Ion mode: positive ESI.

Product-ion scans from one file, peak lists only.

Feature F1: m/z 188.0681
Dominant (above 50% of base peak): 188.068 69.941. Intermediate (15-50%): 96.044. Minor (below 15%): 175.073 81.887.

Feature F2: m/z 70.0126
Dominant (above 50% of base peak): 56.965. Intermediate (15-50%): 67.510 58.505.

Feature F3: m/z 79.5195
Dominant (above 50% of base peak): 56.965 70.615. Intermediate (15-50%): 73.918 59.357 70.586.

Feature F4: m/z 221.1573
Dominant (above 50% of base peak): 99.044. Intermediate (15-50%): 194.117 221.157. Minor (below 15%): 175.086 162.084 158.060 111.080 196.133 163.038 195.996.

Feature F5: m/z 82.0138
Dominant (above 50% of base peak): 71.029. Intermediate (15-50%): 56.965 70.048. Minor (below 15%): 70.954 80.034 82.014 62.024.

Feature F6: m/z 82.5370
Dominant (above 50% of base peak): 71.029. Minor (below 15%): 80.034 56.965 72.028.

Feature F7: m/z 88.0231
Dominant (above 50% of base peak): 60.958. Minor (below 15%): 70.979 75.945 68.952.

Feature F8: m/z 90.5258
Dominant (above 50% of base peak): 70.884 70.065. Intermediate (15-50%): 84.564 71.198. Minor (below 15%): 86.141 85.441 56.965 75.637 60.153.

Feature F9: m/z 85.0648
Dominant (above 50% of base peak): 85.065. Minor (below 15%): 60.950.

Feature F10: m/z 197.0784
Dominant (above 50% of base peak): 194.117. Intermediate (15-50%): 69.943 195.087. Minor (below 15%): 58.065 55.935 189.043 59.073.

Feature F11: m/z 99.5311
Dominant (above 50% of base peak): 57.935 56.965 88.947.

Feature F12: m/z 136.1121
Dominant (above 50% of base peak): 136.112. Intermediate (15-50%): 121.088. Minor (below 15%): 91.054.

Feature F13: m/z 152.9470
Dominant (above 50% of base peak): 69.559. Intermediate (15-50%): 69.349 97.249. Minor (below 15%): 81.408 131.559 82.056 106.246 65.511 89.215 73.887 60.700.

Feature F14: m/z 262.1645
Dominant (above 50% of base peak): 194.118 226.894. Intermediate (15-50%): 194.176 195.998 182.082 208.882 108.045. Minor (below 15%): 195.086 180.887 196.170 195.913 196.061 195.123 69.945 194.150 195.105 175.938 250.882.

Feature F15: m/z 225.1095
Dominant (above 50% of base peak): 194.117 195.062 225.109. Intermediate (15-50%): 195.087 195.997 196.169 69.940. Minor (below 15%): 195.912 105.033 193.990 213.922 195.103 196.061.

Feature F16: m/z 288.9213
Dominant (above 50% of base peak): 90.977. Intermediate (15-50%): 220.934.

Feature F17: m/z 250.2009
Dominant (above 50% of base peak): 98.984. Intermediate (15-50%): 194.118. Minor (below 15%): 195.997 196.170 216.891 174.993 59.049 195.104 195.912.

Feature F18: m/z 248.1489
Dominant (above 50% of base peak): 195.085 194.117 195.100. Intermediate (15-50%): 195.996. Minor (below 15%): 195.913 193.989 196.091 196.133 74.957 194.147 195.137 84.052.

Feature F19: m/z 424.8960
Dominant (above 50% of base peak): 90.977. Intermediate (15-50%): 69.034 288.922 220.935. Minor (below 15%): 82.945.

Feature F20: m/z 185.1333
Dominant (above 50% of base peak): 125.112. Minor (below 15%): 113.963 117.980 124.106 185.132 116.972.

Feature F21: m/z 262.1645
Dominant (above 50% of base peak): 194.118 195.087 226.893. Intermediate (15-50%): 195.102 70.043 208.884 194.154 160.112. Minor (below 15%): 180.887 195.996 195.065 196.170 193.990 115.953 53.021 157.827 155.058 141.830.

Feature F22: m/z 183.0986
Dominant (above 50% of base peak): 183.098. Minor (below 15%): 111.881 52.986 105.024 67.903 152.122 152.067 145.034.

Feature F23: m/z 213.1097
Dominant (above 50% of base peak): 195.063. Minor (below 15%): 175.096 141.001 194.118 196.092 158.027 194.079 83.086 195.138 95.049.

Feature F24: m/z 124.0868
Dominant (above 50% of base peak): 69.780. Intermediate (15-50%): 51.061. Minor (below 15%): 63.303 97.179.

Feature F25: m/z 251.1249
Dominant (above 50% of base peak): 251.124. Minor (below 15%): 183.098 122.038 195.098.

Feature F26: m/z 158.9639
Dominant (above 50% of base peak): 71.276 63.830.

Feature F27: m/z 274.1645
Dominant (above 50% of base peak): 211.865 165.204 116.071 144.901 231.021 109.025 196.092 61.904. Intermediate (15-50%): 77.012.

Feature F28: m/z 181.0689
Dominant (above 50% of base peak): 106.037. Intermediate (15-50%): 105.034.

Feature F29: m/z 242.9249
Dominant (above 50% of base peak): 69.071. Intermediate (15-50%): 59.945 75.984. Minor (below 15%): 51.952 126.086 152.837.

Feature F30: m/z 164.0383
Dominant (above 50% of base peak): 109.045. Intermediate (15-50%): 137.096 69.073. Minor (below 15%): 55.935 96.037.

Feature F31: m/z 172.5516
Dominant (above 50% of base peak): 109.045.

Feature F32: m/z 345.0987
Dominant (above 50% of base peak): 345.099. Intermediate (15-50%): 95.060 109.045 317.066 316.072. Minor (below 15%): 123.024 276.040 298.060 194.118.

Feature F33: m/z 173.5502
Dominant (above 50% of base peak): 109.045. Minor (below 15%): 69.093.

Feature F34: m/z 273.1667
Dominant (above 50% of base peak): 273.167. Minor (below 15%): 69.252 69.564 194.118 81.070.

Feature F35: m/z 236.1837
Dominant (above 50% of base peak): 86.097 87.100. Intermediate (15-50%): 236.185.

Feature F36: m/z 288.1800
Dominant (above 50% of base peak): 70.075 139.006 195.104. Intermediate (15-50%): 174.962 95.085 194.117 195.116 108.998 142.038 195.138 195.063 196.093 229.235 242.055.

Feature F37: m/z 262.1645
Dominant (above 50% of base peak): 226.894 195.104 69.945. Intermediate (15-50%): 194.118 180.888 208.884. Minor (below 15%): 81.033 255.944 83.117 102.921 244.169 88.915 122.129 250.205 246.783.

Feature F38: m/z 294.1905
Dominant (above 50% of base peak): 194.117 115.075 59.049 274.266.

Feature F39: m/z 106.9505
Dominant (above 50% of base peak): 91.054 79.054 60.044. Intermediate (15-50%): 105.070.

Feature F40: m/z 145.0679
Dominant (above 50% of base peak): 93.037 75.026 55.935. Intermediate (15-50%): 90.948 145.067 121.966 72.937 118.943. Minor (below 15%): 74.953 136.953 56.943 118.967.

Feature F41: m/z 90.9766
Dominant (above 50% of base peak): 70.414 69.718. Intermediate (15-50%): 53.632 61.027 70.876. Minor (below 15%): 62.100 90.976 73.371 60.203 64.215.

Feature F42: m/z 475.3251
Dominant (above 50% of base peak): 69.949 194.081. Intermediate (15-50%): 103.562 176.580. Minor (below 15%): 298.883.

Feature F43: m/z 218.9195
Dominant (above 50% of base peak): 203.143 195.997 195.087 194.117. Intermediate (15-50%): 195.138 195.103 85.039 194.101 59.996. Minor (below 15%): 190.813 183.078.

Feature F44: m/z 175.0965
Dominant (above 50% of base peak): 98.984. Intermediate (15-50%): 105.034. Minor (below 15%): 115.131 114.128 119.085.

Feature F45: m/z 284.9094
Dominant (above 50% of base peak): 110.071 169.985 164.930. Intermediate (15-50%): 195.087 194.079 194.033. Minor (below 15%): 80.948 77.104.

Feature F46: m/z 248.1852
Dominant (above 50% of base peak): 195.104. Intermediate (15-50%): 194.118 195.137 144.122.

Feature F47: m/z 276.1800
Dominant (above 50% of base peak): 226.894. Intermediate (15-50%): 195.104 208.882 56.958 252.872.

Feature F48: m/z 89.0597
Dominant (above 50% of base peak): 87.004. Intermediate (15-50%): 89.060. Minor (below 15%): 74.998 72.937 77.999.

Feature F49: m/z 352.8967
Dominant (above 50% of base peak): 97.242. Intermediate (15-50%): 226.503 177.024 70.682 121.316 92.380 141.858 150.463 68.663 165.723.

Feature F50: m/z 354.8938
Dominant (above 50% of base peak): 177.024 194.032 194.079 73.999 329.993 348.733.

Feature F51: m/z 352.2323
Dominant (above 50% of base peak): 194.117. Intermediate (15-50%): 195.105. Minor (below 15%): 209.954 196.091 195.911 69.045 195.996 104.124.

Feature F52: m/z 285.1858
Dominant (above 50% of base peak): 225.968 267.978 226.113. Intermediate (15-50%): 195.151 117.057. Minor (below 15%): 194.118 143.073 195.106 119.049 285.186 230.751 229.807 199.038.

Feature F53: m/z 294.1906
Dominant (above 50% of base peak): 194.118. Intermediate (15-50%): 195.104 277.140 76.028 195.137 56.918 183.804 50.921 108.038 255.745 265.708.

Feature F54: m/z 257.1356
Dominant (above 50% of base peak): 257.136. Minor (below 15%): 195.103 194.118 119.085 68.050 195.137 105.069 83.049.

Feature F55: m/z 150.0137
Dominant (above 50% of base peak): 69.871. Intermediate (15-50%): 91.855 148.097 62.352. Minor (below 15%): 64.047.

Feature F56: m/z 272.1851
Dominant (above 50% of base peak): 69.879 195.138. Intermediate (15-50%): 194.119 85.029 196.091 203.884 76.915. Minor (below 15%): 53.913.

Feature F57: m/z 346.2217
Dominant (above 50% of base peak): 217.039 195.139 69.947. Intermediate (15-50%): 85.028 194.118. Minor (below 15%): 195.105 196.090 203.128 290.046 300.028 100.103 122.940 59.988.

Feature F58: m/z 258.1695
Dominant (above 50% of base peak): 70.093 194.117 195.103. Intermediate (15-50%): 195.138 91.963 138.074 82.870.

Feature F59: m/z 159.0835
Dominant (above 50% of base peak): 55.935 114.972 128.951 135.946. Intermediate (15-50%): 153.956 72.937 146.961 90.948. Minor (below 15%): 107.950 125.962 89.940 73.945 75.026 117.935 159.082 93.037 88.969 113.964.

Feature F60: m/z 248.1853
Dominant (above 50% of base peak): 230.191. Intermediate (15-50%): 194.117 108.081 77.057. Minor (below 15%): 154.031 187.837.

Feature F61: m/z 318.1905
Dominant (above 50% of base peak): 194.118 69.879. Intermediate (15-50%): 195.138 195.102 69.947. Minor (below 15%): 195.998 64.938 177.832 195.913 201.955.
